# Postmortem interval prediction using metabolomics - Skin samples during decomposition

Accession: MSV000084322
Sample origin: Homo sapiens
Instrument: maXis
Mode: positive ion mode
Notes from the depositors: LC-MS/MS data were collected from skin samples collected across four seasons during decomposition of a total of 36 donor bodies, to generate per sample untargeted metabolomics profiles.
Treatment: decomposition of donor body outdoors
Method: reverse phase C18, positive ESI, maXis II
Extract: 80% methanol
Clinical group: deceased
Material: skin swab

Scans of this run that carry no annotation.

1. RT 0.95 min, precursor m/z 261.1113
masses = [179.0068,197.0238,200.0484,174.1348];
heights = [100,98,95,50];

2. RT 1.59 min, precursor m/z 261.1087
masses = [156.9164,250.8431,189.9782];
heights = [100,100,95];

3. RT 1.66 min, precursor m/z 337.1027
masses = [337.1024,127.0431,129.1057,335.3953,299.0090];
heights = [100,23,18,12,6];

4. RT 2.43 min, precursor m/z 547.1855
masses = [337.0996,338.1140,343.1599,233.0885,338.0757,163.0780,164.0857,232.1340,298.1310,105.0244,316.0283,301.0016,487.1493,234.0880,361.2371,344.0769,261.0275,343.1137];
heights = [100,41,27,26,21,13,13,11,10,10,10,10,10,9,8,7,7,7];

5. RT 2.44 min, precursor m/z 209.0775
masses = [209.0749,149.0491,159.0384,151.9823,174.9011,180.8244,139.1144];
heights = [100,19,5,5,5,5,5];

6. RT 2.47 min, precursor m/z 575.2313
masses = [365.1288,337.1078,261.0907,338.1200,367.1538,366.1348,367.1224,233.0539,252.9757,210.0756,338.0630,373.0760,337.0431,366.1671,97.0665,383.1434,241.1245,260.9727];
heights = [100,70,34,19,17,16,16,15,14,11,11,11,10,10,10,10,10,10];

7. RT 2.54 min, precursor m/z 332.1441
masses = [149.0578,150.0654,253.0663,171.0883,313.1476,151.0876,209.0120,209.0848,150.0578,200.1861,232.0823];
heights = [100,10,10,10,9,9,9,8,7,4,4];

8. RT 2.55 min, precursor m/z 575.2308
masses = [365.1332,337.1090,261.1038,337.0827,366.1334,338.1059,258.1846,233.0638,209.1530,368.1394,317.1694,367.1389,211.0426,436.1065,251.0987,338.0453,265.0923,340.1519];
heights = [100,46,38,31,24,20,14,12,12,12,11,11,11,11,10,10,10,9];

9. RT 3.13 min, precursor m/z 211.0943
masses = [149.0615,211.0919,105.0363,167.0711,148.9875,98.9827,153.0981,193.1513,106.0387,161.1281,194.1125,123.0445,165.0938,193.1243,119.0511,206.0541,192.1099,167.0385];
heights = [100,64,38,14,14,11,10,10,9,8,8,8,7,7,7,7,6,6];

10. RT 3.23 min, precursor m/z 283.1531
masses = [283.1488,123.0662,123.0454,265.2572,187.0719,253.0609,121.0968,99.0467,266.1486,265.1772,196.9569,125.0928,247.1638,185.0980,213.1774,239.1879,265.1478,265.2292];
heights = [100,15,13,12,11,11,11,10,10,10,10,9,9,9,9,8,8,8];

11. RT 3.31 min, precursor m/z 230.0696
masses = [215.0235,105.0316,150.0667,197.0127,179.0009,145.0186,160.9891,212.1051,106.0137,116.0814,106.0340,216.0263,150.0432,225.0705,230.0694,207.0552,219.0518,181.0419];
heights = [100,72,56,55,50,47,38,37,22,22,21,19,19,18,18,18,17,16];

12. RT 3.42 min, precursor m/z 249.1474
masses = [210.0686,155.0435,231.0712,235.0523];
heights = [100,73,70,43];

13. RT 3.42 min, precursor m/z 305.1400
masses = [305.1378,76.0331,205.0434,83.0510,121.1002,283.0267,201.1262,248.1191,220.0516,277.0880,283.0497,269.2144,271.1658,289.1736,292.0272,249.1416,95.0700,201.8851];
heights = [100,13,11,11,10,10,9,9,8,8,7,6,6,6,5,5,3,3];

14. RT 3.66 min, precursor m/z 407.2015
masses = [407.2012,251.1111,155.0749,107.0922,347.1907,405.1849,303.1996,149.0368,204.9821,194.0952,234.1430,223.1697,405.2296,257.0326,339.2119,387.1692,391.2661,195.1252];
heights = [100,27,22,17,16,16,15,15,14,14,14,13,13,13,13,13,13,13];

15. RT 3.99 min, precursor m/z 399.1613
masses = [149.0579,189.0704,89.0611,194.0968,223.1397,233.1108,209.1212,97.0614,234.1035,251.1338,293.0862,179.0985,221.1028,157.1087,109.0686,193.0708,198.0988,211.0888];
heights = [100,32,30,27,20,20,19,18,16,16,16,15,15,15,14,14,14,14];

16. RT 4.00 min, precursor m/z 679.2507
masses = [365.1362,337.1047,366.1395,365.0690,338.1119,338.0913,367.1421,337.0435,91.0529,221.0942,285.0629,363.1834,337.1560,367.1933,487.0944,337.2548,371.2041,286.0947];
heights = [100,55,26,9,8,6,5,5,3,3,3,3,3,3,3,2,2,2];

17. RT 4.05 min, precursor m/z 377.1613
masses = [258.0969,149.0605,160.9931,295.0876,105.0340,313.0894,150.0627,197.0104,179.0026,259.1062,209.0710,295.0173,377.1593,191.0643,215.0240,296.0834,260.1010,249.0794];
heights = [100,26,19,17,16,15,12,12,10,10,9,8,8,7,7,6,6,5];

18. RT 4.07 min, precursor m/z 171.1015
masses = [171.0994,99.0434,101.0239,111.0326,111.9809,97.0258,83.0173,83.0507,107.0505,125.0930,97.0961,126.0989,107.0843,85.0639,135.0807];
heights = [100,33,23,18,14,12,11,10,9,8,8,8,7,5,3];

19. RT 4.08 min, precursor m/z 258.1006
masses = [164.0886,163.0754,105.0336,103.0786,181.1156,163.9922,215.0256,209.1144,143.1057,191.0618,258.1002,97.0904,239.2276,156.0749,228.0237,241.1569,91.0538,241.1260];
heights = [100,80,72,46,45,43,42,41,41,39,37,36,34,33,31,31,31,31];

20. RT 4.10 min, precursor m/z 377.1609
masses = [258.1003,295.0844,313.0919,197.0097,160.9936,277.0798,179.0045,105.0304,314.0988,215.0273,216.0170,276.0676,159.1070,375.1989,176.1056,233.0213,123.0868,191.0178];
heights = [100,48,40,38,27,27,25,24,16,14,14,13,13,13,13,12,12,12];

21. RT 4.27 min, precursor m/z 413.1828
masses = [149.0598,203.0932,175.1156,235.1265,149.0370,89.0523,194.0855,105.0696,277.1837,307.1140,212.0840,99.0440,203.0534,355.3001,113.0629,117.0666,351.1483,221.1023];
heights = [100,78,66,44,37,36,35,31,31,28,26,25,25,25,24,24,23,22];

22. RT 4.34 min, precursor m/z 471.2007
masses = [261.1105,301.0938,234.0764,261.0391,227.0630,233.0736,210.0451,453.2107,234.1021,262.0720,167.1029,259.0996,264.0202,468.2462,187.1441,225.1325,197.1167,241.0603];
heights = [100,20,18,15,15,14,12,11,11,11,10,10,10,9,9,9,9,9];

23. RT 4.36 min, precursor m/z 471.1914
masses = [261.1066,233.0768,262.0990,227.1200,234.0780,261.0658,469.2582,259.0931,207.1353,383.2148,171.0956,225.1667,131.0810,355.1291,315.0949,254.1173,311.2507,453.2863];
heights = [100,37,10,9,8,7,7,6,6,5,5,5,5,5,5,5,5,4];

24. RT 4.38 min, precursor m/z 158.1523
masses = [158.1529,115.9395];
heights = [100,5];

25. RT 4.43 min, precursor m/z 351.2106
masses = [351.2054,349.1899,227.2092,93.0650,333.1295,233.0642,189.0854,193.0904,99.0473,127.0672,334.2083,163.0704,333.1748,221.1095,233.9005,255.1387,349.1411,167.1736];
heights = [100,47,23,21,20,19,18,18,16,16,16,15,15,11,10,9,7,6];

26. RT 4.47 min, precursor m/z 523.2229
masses = [463.1949,365.1360,520.2903,191.1192,222.0876,506.2452,403.1736,492.3391,310.1390,303.1553,105.0326,366.1263,441.2698,165.0883,118.0781,93.0696,248.9994,261.1097];
heights = [100,42,39,34,31,30,29,27,26,26,25,25,25,24,24,24,24,24];

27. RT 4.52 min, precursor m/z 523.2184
masses = [523.2144,521.3488,261.1120,337.0974,188.0925,520.2935,313.0996,262.1069,477.2821,265.1139,285.0928,95.0530,463.1660,139.0734,283.1851,337.1198,283.0863,223.0907];
heights = [100,42,37,33,30,27,26,26,25,24,24,23,23,22,22,22,21,21];

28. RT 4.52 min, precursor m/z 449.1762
masses = [449.1784,333.0900,259.1455,227.1294,429.2416,227.1040,245.1343,241.1471,447.1049,413.2540,260.1641,147.0637,121.1056,291.1570,403.1187,345.1090,135.0549,217.1488];
heights = [100,9,8,7,5,5,5,5,5,5,4,4,3,3,3,3,3,3];

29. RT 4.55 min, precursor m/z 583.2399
masses = [583.2351,523.2200,403.1707,463.1868,523.1478,343.1429,201.1133,581.3764,581.3238,201.1362,177.0718,581.2824,245.9366,581.1478,195.1050,205.1243,267.1410,387.2052];
heights = [100,23,14,11,10,9,9,8,8,7,7,7,7,6,6,6,6,6];

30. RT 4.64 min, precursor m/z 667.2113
masses = [353.0963,337.1112,354.1031,338.1016,351.2212,355.1132,365.1262,183.0760,279.0954,353.2306,345.1248,335.2341,335.1577,335.1875,352.2133,171.1130,351.1767,321.7053];
heights = [100,31,17,12,9,7,6,6,6,6,6,5,5,5,5,5,5,5];

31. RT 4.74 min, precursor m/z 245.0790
masses = [245.0818,190.1269,191.0614,227.0613,225.1415,215.0275,139.1462,161.8637];
heights = [100,16,15,14,14,13,6,6];

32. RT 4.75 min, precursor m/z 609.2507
masses = [609.2521,365.1406,549.2187,489.2053,267.1585,369.1789,368.1479,277.1807,287.1413,186.0994,573.2664,113.0586,607.3453,174.0905,261.1087,478.9721,337.1154,495.2336];
heights = [100,28,26,14,10,9,9,9,9,9,9,9,9,8,8,8,8,8];

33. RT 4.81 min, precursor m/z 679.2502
masses = [365.1373,337.1027,366.1393,338.1091,366.0957,367.1369,365.0311,677.3620,367.1831];
heights = [100,43,18,14,5,4,3,3,2];

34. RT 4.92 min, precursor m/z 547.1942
masses = [337.1074,233.0787,338.1124,337.0385,545.3185,329.1857,335.0881,389.1847,337.2391,339.1075,261.1151,117.0761,322.2099,228.9879,353.1783,338.0605,165.1609,267.1045];
heights = [100,20,14,11,7,7,6,6,6,6,6,5,5,5,5,5,4,4];

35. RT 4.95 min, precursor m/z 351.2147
masses = [349.1930,141.0915,315.1559,261.2064,183.1379,260.1755,241.1439,151.1019,264.0323,183.1005,323.1388,159.1164,309.1006,235.1332,218.8195,349.1593,332.2705,214.0641];
heights = [100,44,38,35,33,32,30,30,30,27,25,24,23,23,22,22,22,21];

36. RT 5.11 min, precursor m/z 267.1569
masses = [267.1540,99.0406,97.1041,163.1070,265.2462,181.1072,249.1469,249.1028,87.1189,183.2323];
heights = [100,14,14,12,12,12,10,6,4,4];

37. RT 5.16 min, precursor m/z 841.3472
masses = [841.3469,781.3256,721.2959,279.1785,782.3237,279.1392,541.2311,421.1681,249.0978,297.1724,115.0607,445.2631,341.6758,339.1745,154.0718,337.1091,781.1627,213.1398];
heights = [100,20,15,14,13,12,9,8,8,8,7,7,7,7,6,6,6,6];

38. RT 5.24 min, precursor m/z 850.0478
masses = [808.0022,299.9195,675.9741,675.9636,809.0123,357.9507,324.9301,320.9119,145.1027,168.0962,227.9333,808.9754,810.0233,319.9272,513.2004,471.9547,283.1154,431.9576];
heights = [100,18,16,14,13,12,11,10,9,8,8,8,8,8,7,7,7,7];

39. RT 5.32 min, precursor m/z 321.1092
masses = [319.3020,321.1122,123.1160,223.1208,301.2011,259.2071,283.2925,139.0743,218.1765,319.1469,127.1114,301.3011,163.1465,284.2099,189.1166,199.1034,243.1310,319.1892];
heights = [100,73,27,25,25,23,23,23,22,20,18,18,16,15,15,14,14,12];

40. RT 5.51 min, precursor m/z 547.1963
masses = [337.1032,338.1113,233.0779,233.0540,261.1098,343.1433,545.2867,180.0861,189.1131,121.0646,339.0940,336.9505,293.1726,129.0688];
heights = [100,20,12,5,4,3,3,3,2,2,2,2,2,2];

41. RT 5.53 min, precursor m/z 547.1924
masses = [337.1042,338.1021,233.0780,545.2927,337.2307,283.0490,239.0982,227.1230,287.2189,485.3209,339.1125,545.3463,299.0604,242.0817,511.2549,431.2862,485.2559];
heights = [100,22,16,5,4,3,3,3,2,2,2,2,2,2,2,2,2];

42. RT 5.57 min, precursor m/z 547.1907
masses = [337.1041,338.1111,233.0800,339.2557,337.2345,338.0655,245.1392,337.0266,545.3236,338.0177,135.0833,233.0255,256.1164,339.1062,545.2868,211.1683,261.0677,231.1039];
heights = [100,34,18,15,13,6,6,6,6,5,5,5,5,4,4,4,4,4];

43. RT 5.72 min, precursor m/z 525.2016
masses = [133.0925,409.1311,337.1092,305.0965,85.0626,167.1472,252.1410,246.0935,227.9175,523.3276,81.0722,505.2968,497.3013,93.0652,227.1138,273.0925,188.1181,247.1022];
heights = [100,97,94,86,77,64,63,59,57,56,55,55,54,53,53,53,52,52];

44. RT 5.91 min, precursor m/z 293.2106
masses = [293.2074,277.2132,136.0797,137.0939,216.0981,119.0883,95.0523,109.0695,139.1136,193.1680,95.0800,163.1125,275.1640,157.0961,275.2219,249.2146,84.0389,164.0337];
heights = [100,16,12,11,10,10,9,9,9,8,8,8,7,7,6,6,6,6];

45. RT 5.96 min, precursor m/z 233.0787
masses = [105.0323,197.0113,160.9913,215.0206,200.0594,179.0056,215.0597,168.1884,209.0542];
heights = [100,78,48,41,14,14,10,6,5];

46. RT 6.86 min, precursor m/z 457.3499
masses = [438.3609,455.3539,438.3182,423.3386,439.3227,438.2839,201.1360,249.1521,400.3101,187.1594,175.1460,256.0984,440.3531,95.0885,109.0696,110.0070,263.2018,172.0956];
heights = [100,98,48,46,45,36,35,34,34,33,30,30,30,29,29,29,29,29];

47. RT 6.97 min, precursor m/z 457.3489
masses = [457.3447,455.3601,395.3266,455.3214,233.1711,211.2007,233.1930,116.9780,269.1795,81.0664,441.3239,158.0981,230.2102,224.0786,225.0803,237.1559,440.3596,109.1020];
heights = [100,6,3,3,3,3,3,3,3,2,2,2,2,2,2,2,2,2];

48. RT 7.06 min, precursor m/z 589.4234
masses = [589.4261,409.3433,410.3455,411.3743,428.3502,472.2607,105.0707,337.1081,273.1466,295.2142,402.3424,88.0598,253.1462,495.2416,569.4008,163.0763,485.3409,409.2345];
heights = [100,12,4,2,1,1,1,1,1,1,1,1,1,1,1,1,1,1];

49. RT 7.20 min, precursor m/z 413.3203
masses = [413.3213,411.3626,230.1223,393.3427,411.2947,155.1031,349.3147,249.2154,341.3241,97.0651,370.8788,247.2286,146.0699,157.0980,395.3587,398.3061,112.0760,397.2946];
heights = [100,11,4,4,3,3,3,2,2,2,2,2,2,2,2,2,2,2];

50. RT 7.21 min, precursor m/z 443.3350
masses = [443.3321,233.0820,425.3371,243.1385,285.1866,159.1144,95.0823,426.3537,381.3162,381.2836,409.3622,425.3029,441.3482,391.3331,169.1009,243.2084,425.2687,185.1337];
heights = [100,21,17,14,14,11,11,11,11,10,10,10,10,9,9,9,8,8];

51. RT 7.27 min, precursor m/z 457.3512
masses = [457.3517,455.3507,414.3788,439.3384,421.3603,190.0753,241.1309,395.3280,273.1970,187.0959,401.2789,106.0459,141.0857,233.0039,441.3216,397.3105,385.7830,455.2658];
heights = [100,32,12,10,7,6,5,5,5,5,5,5,5,5,5,4,4,4];

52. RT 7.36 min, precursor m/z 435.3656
masses = [239.1527,177.1087,133.0862,117.0919,285.2586,164.1054,253.1533,414.3730,315.3064,241.1861,221.1452,319.2096,197.2188,133.0693,417.3148,89.0280,227.1820,81.0643];
heights = [100,80,57,42,35,33,33,32,31,30,30,30,30,27,24,23,23,22];

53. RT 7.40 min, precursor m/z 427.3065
masses = [427.3030,157.1060,133.0929,425.3145,425.2281,425.2838,181.1982,153.1238,109.0645,346.1759,110.0725,127.1124,175.1493,235.1717,393.3503,159.1063,180.9856,253.1602];
heights = [100,26,23,21,20,20,19,18,18,16,16,16,15,15,15,15,15,14];

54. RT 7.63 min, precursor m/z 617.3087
masses = [617.3119,615.4312,337.1055,315.1004,269.1182,281.1344,409.3484,561.2632,209.0187,391.2965,259.0265,269.1504,151.0774,399.3362,121.1066,500.2578,205.1182,259.1395];
heights = [100,28,26,26,22,17,15,12,11,10,10,10,10,10,10,10,10,10];

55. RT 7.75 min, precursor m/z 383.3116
masses = [383.3105,338.3405,253.1210,381.2894,381.1276,381.3476,251.1238,105.0711,136.9866,213.0210,180.0525,193.1948,133.0936,152.1376,347.3241,161.1270,368.3545,135.1115];
heights = [100,27,21,21,19,19,18,14,14,14,14,14,13,13,13,13,13,12];

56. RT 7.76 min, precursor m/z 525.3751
masses = [525.3751,523.3768,522.5993,523.5992,173.0792,175.1031,277.2290,325.2784,328.2026,233.0638,109.1081,293.2011,207.1723,267.1160,523.2650,209.1511,289.1004,307.2409];
heights = [100,12,6,5,5,5,5,4,4,4,4,4,4,4,3,3,3,3];

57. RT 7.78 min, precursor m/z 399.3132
masses = [143.0698,397.3206,97.0616,381.3043,203.1826,197.0966,139.1367,176.1548,127.0806,151.1092,187.1079,219.1359,209.0868,183.1383,397.1971,379.2994,380.2868,397.2822];
heights = [100,100,99,93,71,69,67,60,57,57,56,56,54,53,49,47,47,46];

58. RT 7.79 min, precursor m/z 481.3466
masses = [481.3498,125.0944,189.1065,284.9254,210.1121,436.3763,227.1288,171.1027,463.3750,478.3599,415.3060,153.0874,443.3445,333.1724,203.1335,315.9955,298.1800,415.3857];
heights = [100,26,15,14,14,14,13,12,12,11,10,10,10,10,10,10,9,9];

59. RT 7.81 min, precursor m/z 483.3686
masses = [483.3680,481.3312,97.1006,107.0901,157.1127,203.1202,189.1103,107.0675,167.1101,409.3501,126.1005,169.0445,190.1151,445.2529,126.0484,109.0941,267.2303,339.2080];
heights = [100,15,13,11,10,10,9,9,9,9,7,7,7,6,6,6,6,6];

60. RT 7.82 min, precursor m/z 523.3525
masses = [523.3508,521.3849,169.1032,177.1521,327.3002,327.2059,161.0927,194.0987,279.2270,268.2971,149.1345,163.0678,141.0884,521.2477,197.1647,485.3308,195.1016,369.3460];
heights = [100,31,24,16,15,14,14,14,14,13,13,13,13,13,12,12,12,12];
